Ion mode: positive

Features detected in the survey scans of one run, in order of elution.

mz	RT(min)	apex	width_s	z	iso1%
754.244	5.83	2.6e1	3	-	-
141.954	5.84	5.5e1	6	-	-
831.179	5.84	2.6e1	3	-	-
761.216	5.84	2.2e1	4	-	-
741.225	5.84	1.6e1	3	-	-
982.809	5.86	6.8e1	5	-	-
227.019	5.86	2.6e1	3	-	-
112.010	5.86	2.1e1	20	-	-
1572.071	5.87	4.9e1	4	-	-
775.173	5.89	4.6e1	4	-	-
1313.338	5.89	1.5e1	4	-	-
139.033	5.90	7.3e1	5	-	-
329.970	5.90	6.6e1	4	-	-
121.025	5.90	5.1e1	4	-	-
278.983	5.90	1.6e1	3	-	-
237.953	5.91	5.7e1	4	-	-
690.188	5.92	2.0e1	3	-	-
157.998	5.92	1.8e1	8	-	-
527.147	5.93	3.0e1	3	-	-
341.130	5.94	3.3e1	4	-	-
186.954	5.94	4.1e1	15	-	-
802.209	5.97	1.7e1	3	-	-
115.960	5.98	1.7e1	10	-	-
110.015	5.98	1.6e1	25	-	-
186.954	6.01	3.9e1	9	-	-
117.931	6.02	1.8e1	3	-	-
169.973	6.02	1.5e1	3	-	-
182.973	6.03	1.6e1	4	-	-
145.928	6.04	1.6e1	9	-	-
113.963	6.05	5.5e1	10	-	-
141.954	6.06	3.1e1	5	-	-
827.249	6.07	3.8e1	5	-	-
776.189	6.07	3.2e1	5	-	-
114.971	6.07	1.5e1	5	-	-
353.083	6.08	5.4e1	4	-	-
169.972	6.08	1.8e1	8	-	-
515.100	6.09	2.9e1	4	-	-
509.131	6.09	1.8e1	4	-	-
111.978	6.10	1.5e1	8	-	-
761.166	6.11	4.2e1	4	-	-
672.180	6.11	2.5e1	4	-	-
833.239	6.11	1.8e1	4	-	-
629.121	6.12	6.8e1	4	-	-
493.125	6.12	1.7e1	3	-	-
112.012	6.15	2.4e1	12	-	-
186.951	6.16	3.9e1	4	-	-
112.014	6.21	2.4e1	3	-	-
801.198	6.22	3.1e1	5	-	-
100.508	6.22	1.7e1	6	-	-
113.961	6.23	5.7e1	20	-	-
141.956	6.24	4.5e1	11	-	-
128.948	6.25	5.6e1	34	-	-
316.146	6.25	1.4e1	3	-	-
186.953	6.27	4.2e1	6	-	-
110.015	6.27	1.8e1	18	-	-
1048.247	6.27	1.7e1	4	-	-
111.982	6.27	2.4e1	11	-	-
1461.759	6.28	3.6e1	5	-	-
115.961	6.28	1.5e1	8	-	-
509.132	6.29	2.7e1	4	-	-
209.148	6.30	2.2e1	5	-	-
415.160	6.30	2.1e1	5	-	-
301.246	6.31	6.0e1	5	-	-
197.144	6.31	4.7e1	4	-	-
422.265	6.31	2.3e1	3	-	-
431.127	6.32	7.2e1	3	-	-
161.127	6.32	5.0e1	5	-	-
197.147	6.32	3.9e1	4	-	-
331.077	6.32	3.6e1	4	-	-
257.220	6.32	3.0e1	5	-	-
437.278	6.32	1.8e1	3	-	-
154.977	6.32	1.5e1	4	-	-
714.277	6.33	3.2e1	6	-	-
684.360	6.33	1.6e1	6	-	-
669.166	6.33	4.7e1	2	-	-
613.136	6.33	2.6e1	4	-	-
527.155	6.33	1.4e1	5	-	-
515.099	6.34	2.9e1	5	-	-
475.108	6.34	2.4e1	4	-	-
447.212	6.35	4.6e1	4	-	-
442.248	6.35	3.2e1	5	-	-
854.327	6.35	1.5e1	3	-	-
670.168	6.36	1.9e1	6	-	-
847.213	6.36	1.6e1	5	-	-
764.223	6.38	5.4e1	7	-	-
824.271	6.38	6.3e1	3	-	-
255.202	6.38	4.9e1	5	-	-
760.196	6.38	3.7e1	5	-	-
478.137	6.38	3.2e1	5	-	-
272.100	6.38	1.7e1	4	-	-
556.144	6.39	5.7e1	5	-	-
1581.425	6.39	4.4e1	2	-	-
281.223	6.39	4.2e1	4	-	-
832.118	6.39	3.1e1	4	-	-
130.965	6.40	5.6e1	12	-	-
817.179	6.40	5.3e1	4	-	-
779.208	6.40	4.3e1	4	-	-
965.301	6.40	1.7e1	6	-	-
100.507	6.40	1.5e1	8	-	-
806.181	6.41	2.8e1	6	-	-
600.308	6.41	2.5e1	3	-	-
875.153	6.41	2.3e1	5	-	-
979.250	6.41	1.7e1	4	-	-
881.112	6.41	1.4e1	3	-	-
799.218	6.42	2.0e1	2	-	-
803.205	6.43	5.1e1	2	-	-
875.138	6.43	2.0e1	5	-	-
154.988	6.43	1.5e1	4	-	-
186.952	6.44	4.1e1	16	-	-
195.134	6.44	2.0e1	5	-	-
419.082	6.46	7.2e1	2	1	28
166.081	6.46	3.1e1	2	-	-
729.179	6.47	7.4e1	4	1	43
112.952	6.47	1.6e1	5	-	-
419.087	6.49	8.1e1	4	1	25
269.127	6.49	2.5e1	4	-	-
110.016	6.51	2.1e1	5	-	-
111.981	6.52	2.0e1	3	-	-
115.960	6.55	1.5e1	9	-	-
100.505	6.55	1.5e1	7	-	-
145.924	6.56	1.4e1	9	-	-
130.963	6.57	5.5e1	31	-	-
764.391	6.60	2.3e1	4	1	43
549.289	6.60	7.6e1	7	-	-
315.223	6.60	6.6e1	7	-	-
729.358	6.60	2.7e1	4	-	-
271.199	6.61	4.2e1	5	-	-
186.951	6.63	4.1e1	4	-	-
801.266	6.65	2.5e1	5	-	-
158.000	6.65	1.7e1	4	-	-
271.202	6.66	1.6e1	4	-	-
301.242	6.67	2.3e1	5	-	-
159.964	6.69	1.7e1	8	-	-
128.946	6.73	6.0e1	7	-	-
557.143	6.73	2.8e1	6	-	-
186.952	6.74	4.7e1	9	-	-
112.014	6.78	3.0e1	9	-	-
115.966	6.78	1.5e1	5	-	-
159.956	6.79	1.6e1	6	-	-
141.959	6.81	3.2e1	5	-	-
112.954	6.81	1.8e1	11	-	-
111.515	6.81	1.6e1	4	-	-
285.167	6.82	1.4e1	4	-	-
241.878	6.84	1.7e1	6	-	-
141.955	6.86	3.7e1	14	-	-
158.000	6.86	1.6e1	6	-	-
112.012	6.87	3.2e1	13	-	-
145.923	6.89	1.6e1	6	-	-
139.984	6.92	2.1e1	3	-	-
113.961	6.95	6.4e1	48	-	-
115.962	6.95	2.0e1	23	-	-
128.948	6.96	5.9e1	27	-	-
563.269	6.98	1.9e1	6	-	-
652.189	6.98	1.8e1	3	-	-
616.278	6.98	1.6e1	4	-	-
186.950	6.99	4.7e1	7	-	-
497.121	6.99	2.7e1	4	-	-
497.129	7.02	2.1e1	5	-	-
158.000	7.02	1.9e1	4	-	-
141.956	7.04	3.8e1	13	-	-
112.013	7.06	3.7e1	4	-	-
497.137	7.07	1.9e1	5	-	-
529.146	7.08	2.3e1	4	-	-
528.150	7.09	6.1e1	6	-	-
1461.652	7.09	2.7e1	3	-	-
186.955	7.10	4.3e1	6	-	-
169.973	7.10	1.7e1	7	-	-
145.926	7.11	1.7e1	4	-	-
266.057	7.12	6.7e1	7	-	-
713.359	7.13	4.5e1	3	-	-
149.130	7.13	4.4e1	7	1	18
385.136	7.14	4.8e1	6	-	-
257.183	7.14	3.1e1	4	-	-
383.145	7.15	6.7e1	8	-	-
360.267	7.15	5.8e1	8	-	-
133.100	7.15	1.7e1	5	-	-
645.266	7.16	2.6e1	6	-	-
115.958	7.17	1.7e1	4	-	-
497.131	7.20	2.7e1	7	-	-
159.114	7.20	1.9e1	5	-	-
169.972	7.21	1.9e1	12	-	-
307.082	7.24	2.6e1	3	-	-
158.001	7.24	1.9e1	5	-	-
171.988	7.26	1.6e1	5	-	-
139.982	7.27	1.7e1	9	-	-
154.980	7.27	1.5e1	4	-	-
115.960	7.28	2.1e1	11	-	-
112.952	7.29	1.9e1	11	-	-
130.963	7.33	6.4e1	26	-	-
186.953	7.34	5.6e1	10	-	-
128.949	7.35	5.7e1	6	-	-
112.014	7.35	3.6e1	8	-	-
141.954	7.35	3.2e1	7	-	-
159.958	7.36	1.6e1	14	-	-
141.958	7.38	4.2e1	24	-	-
113.961	7.39	5.3e1	11	-	-
169.975	7.42	1.7e1	7	-	-
111.979	7.45	1.8e1	6	-	-
186.951	7.47	5.2e1	20	-	-
110.014	7.47	2.2e1	9	-	-
112.957	7.47	1.4e1	5	-	-
323.072	7.48	4.5e1	9	-	-
115.962	7.48	1.4e1	5	-	-
165.122	7.48	6.4e1	10	-	-
285.056	7.48	2.1e1	5	-	-
147.109	7.50	5.0e1	4	-	-
100.506	7.50	1.9e1	11	-	-
612.278	7.53	5.5e1	6	-	-
149.128	7.54	8.3e1	9	-	-
717.385	7.54	7.5e1	5	-	-
278.208	7.54	3.9e1	4	-	-
684.447	7.54	2.5e1	5	-	-
366.141	7.55	7.2e1	7	-	-
387.157	7.55	5.3e1	8	-	-
213.143	7.55	4.1e1	5	-	-
159.113	7.55	3.4e1	6	-	-
507.351	7.55	2.9e1	3	-	-
348.266	7.55	2.6e1	2	-	-
308.077	7.55	2.2e1	4	-	-
712.387	7.55	1.8e1	7	-	-
851.521	7.55	1.6e1	3	-	-
886.198	7.55	1.5e1	5	-	-
266.053	7.56	7.1e1	5	-	-
885.214	7.56	2.5e1	5	-	-
301.247	7.56	1.8e1	3	-	-
133.098	7.56	1.7e1	4	-	-
307.078	7.57	8.0e1	6	-	-
267.061	7.58	3.0e1	5	-	-
159.110	7.58	2.9e1	9	-	-
363.277	7.58	1.8e1	3	-	-
177.121	7.59	3.6e1	5	-	-
369.197	7.59	2.3e1	2	-	-
196.134	7.62	2.4e1	4	-	-
354.228	7.63	7.7e1	5	1	24
278.212	7.63	2.7e1	3	-	-
162.132	7.64	5.3e1	7	-	-
105.065	7.64	2.5e1	4	-	-
865.379	7.64	1.8e1	5	-	-
348.268	7.64	1.6e1	5	-	-
137.129	7.64	4.3e1	10	-	-
167.136	7.64	1.8e1	7	-	-
271.074	7.65	8.4e1	6	-	-
119.082	7.65	4.6e1	8	-	-
273.074	7.65	4.3e1	7	-	-
487.230	7.65	2.8e1	4	-	-
504.194	7.65	1.6e1	4	-	-
467.245	7.65	1.5e1	5	-	-
133.096	7.66	4.9e1	9	-	-
123.075	7.66	1.5e1	5	-	-
135.113	7.67	4.4e1	11	-	-
480.216	7.67	3.7e1	6	-	-
387.163	7.67	3.6e1	4	-	-
310.092	7.67	1.9e1	4	-	-
113.963	7.69	4.6e1	4	-	-
121.098	7.70	3.5e1	7	-	-
750.282	7.71	1.7e1	6	-	-
453.256	7.72	2.6e1	3	-	-
105.065	7.74	1.7e1	5	-	-
267.113	7.74	1.7e1	4	-	-
162.131	7.75	4.1e1	5	-	-
749.279	7.75	1.8e1	4	-	-
271.077	7.75	7.3e1	4	-	-
487.220	7.75	1.6e1	5	-	-
112.956	7.76	1.9e1	5	-	-
121.096	7.76	1.7e1	3	-	-
536.137	7.76	1.6e1	4	-	-
112.960	7.77	1.8e1	4	-	-
273.068	7.78	2.9e1	4	-	-
115.960	7.79	2.5e1	10	-	-
241.879	7.82	1.9e1	4	-	-
111.978	7.83	2.4e1	5	-	-
257.222	7.86	6.2e1	3	-	-
113.960	7.86	5.9e1	17	-	-
186.953	7.86	4.2e1	15	-	-
602.335	7.86	6.2e1	4	-	-
257.217	7.87	6.0e1	4	-	-
312.113	7.87	1.4e1	2	-	-
640.229	7.88	3.1e1	3	-	-
513.271	7.89	4.8e1	5	-	-
249.056	7.89	1.9e1	4	-	-
636.215	7.90	3.5e1	6	-	-
487.265	7.90	3.0e1	6	-	-
609.273	7.90	1.8e1	4	-	-
130.961	7.91	5.9e1	21	-	-
680.248	7.91	3.3e1	3	-	-
143.953	7.91	1.5e1	8	-	-
111.981	7.92	2.6e1	6	-	-
583.293	7.92	1.6e1	4	-	-
547.272	7.93	3.7e1	10	-	-
605.284	7.93	2.3e1	5	-	-
186.955	7.94	5.5e1	4	-	-
682.263	7.94	2.2e1	5	-	-
531.286	7.96	7.7e1	5	-	-
602.344	7.96	4.1e1	6	-	-
159.959	7.96	1.7e1	4	-	-
505.268	7.97	3.0e1	10	-	-
111.514	7.97	1.5e1	9	-	-
257.221	7.99	6.1e1	4	1	17
568.301	7.99	5.1e1	9	-	-
681.238	7.99	1.4e1	6	-	-
636.204	8.00	2.1e1	9	-	-
141.955	8.01	3.9e1	9	-	-
531.278	8.02	5.2e1	6	-	-
169.972	8.02	2.1e1	5	-	-
605.274	8.04	2.2e1	4	-	-
609.279	8.04	1.6e1	5	-	-
139.979	8.05	1.6e1	6	-	-
679.233	8.06	2.4e1	5	-	-
547.262	8.08	2.0e1	5	-	-
680.266	8.08	1.7e1	4	-	-
532.276	8.08	1.9e1	10	-	-
112.954	8.09	1.5e1	4	-	-
186.955	8.10	5.1e1	5	-	-
111.981	8.10	2.5e1	14	-	-
149.014	8.10	1.7e1	5	-	-
139.991	8.15	1.4e1	3	-	-
186.951	8.16	5.7e1	5	-	-
154.983	8.18	1.6e1	5	-	-
143.953	8.18	1.4e1	8	-	-
128.948	8.19	6.7e1	123	-	-
115.961	8.19	2.1e1	8	-	-
112.957	8.20	1.6e1	7	-	-
158.002	8.22	1.8e1	6	-	-
186.952	8.23	4.8e1	6	-	-
184.976	8.23	1.4e1	5	-	-
100.504	8.24	2.5e1	20	-	-
154.984	8.25	1.7e1	4	-	-
139.981	8.26	2.0e1	8	-	-
130.963	8.29	6.4e1	32	-	-
169.971	8.30	2.3e1	5	-	-
111.517	8.30	1.6e1	6	-	-
111.976	8.31	2.0e1	5	-	-
169.973	8.35	2.0e1	4	-	-
110.014	8.36	2.6e1	30	-	-
184.980	8.37	1.5e1	6	-	-
113.961	8.38	6.5e1	36	-	-
228.190	8.38	1.9e1	5	-	-
141.955	8.40	4.8e1	24	-	-
157.997	8.41	1.7e1	4	-	-
186.951	8.42	4.8e1	11	-	-
186.956	8.46	4.7e1	4	-	-
265.100	8.46	3.4e1	5	-	-
145.925	8.48	2.0e1	3	-	-
111.516	8.51	1.6e1	17	-	-
111.981	8.52	2.3e1	5	-	-
112.957	8.55	2.1e1	8	-	-
241.873	8.55	1.7e1	4	-	-
111.977	8.57	2.2e1	6	-	-
169.977	8.57	1.8e1	12	-	-
184.977	8.57	1.7e1	8	-	-
241.882	8.60	2.0e1	4	-	-
158.001	8.61	1.6e1	14	-	-
130.961	8.63	5.2e1	3	-	-
186.949	8.63	4.8e1	7	-	-
265.096	8.64	4.8e1	6	-	-
111.516	8.66	1.6e1	17	-	-
111.982	8.67	2.4e1	6	-	-
110.014	8.69	2.3e1	5	-	-
184.978	8.71	1.8e1	7	-	-
115.959	8.72	2.0e1	15	-	-
154.987	8.72	1.6e1	4	-	-
113.961	8.73	6.1e1	7	-	-
141.957	8.73	4.3e1	5	-	-
186.954	8.81	5.5e1	5	-	-
112.012	8.82	4.7e1	74	-	-
154.983	8.85	1.9e1	8	-	-
159.964	8.85	1.6e1	3	-	-
115.961	8.86	2.6e1	14	-	-
139.981	8.88	2.5e1	6	-	-
241.879	8.90	1.6e1	9	-	-
241.873	8.90	1.7e1	4	-	-
112.513	8.93	1.5e1	5	-	-
169.977	8.95	2.0e1	9	-	-
111.980	8.97	2.4e1	6	-	-
159.965	8.97	1.5e1	4	-	-
113.961	8.98	6.2e1	27	-	-
281.094	8.99	2.7e1	6	-	-
790.350	9.00	3.8e1	4	-	-
425.128	9.00	3.4e1	7	-	-
121.061	9.01	5.4e1	15	-	-
486.088	9.01	3.2e1	13	-	-
369.165	9.01	2.0e1	7	-	-
405.193	9.01	1.9e1	9	-	-
486.083	9.01	3.1e1	5	-	-
105.066	9.02	8.1e1	22	1	11
795.314	9.02	4.8e1	10	1	59
466.214	9.03	5.5e1	8	-	-
267.115	9.03	5.5e1	14	-	-
128.950	9.05	4.7e1	4	-	-
790.361	9.05	3.1e1	3	-	-
425.121	9.07	3.3e1	5	-	-
110.013	9.07	2.8e1	5	-	-
113.959	9.08	5.8e1	4	-	-
130.963	9.08	5.8e1	58	-	-
186.950	9.09	4.4e1	3	-	-
111.977	9.10	2.1e1	5	-	-
143.954	9.12	1.6e1	10	-	-
186.955	9.13	5.3e1	8	-	-
389.181	9.13	4.2e1	5	-	-
100.505	9.13	2.4e1	42	-	-
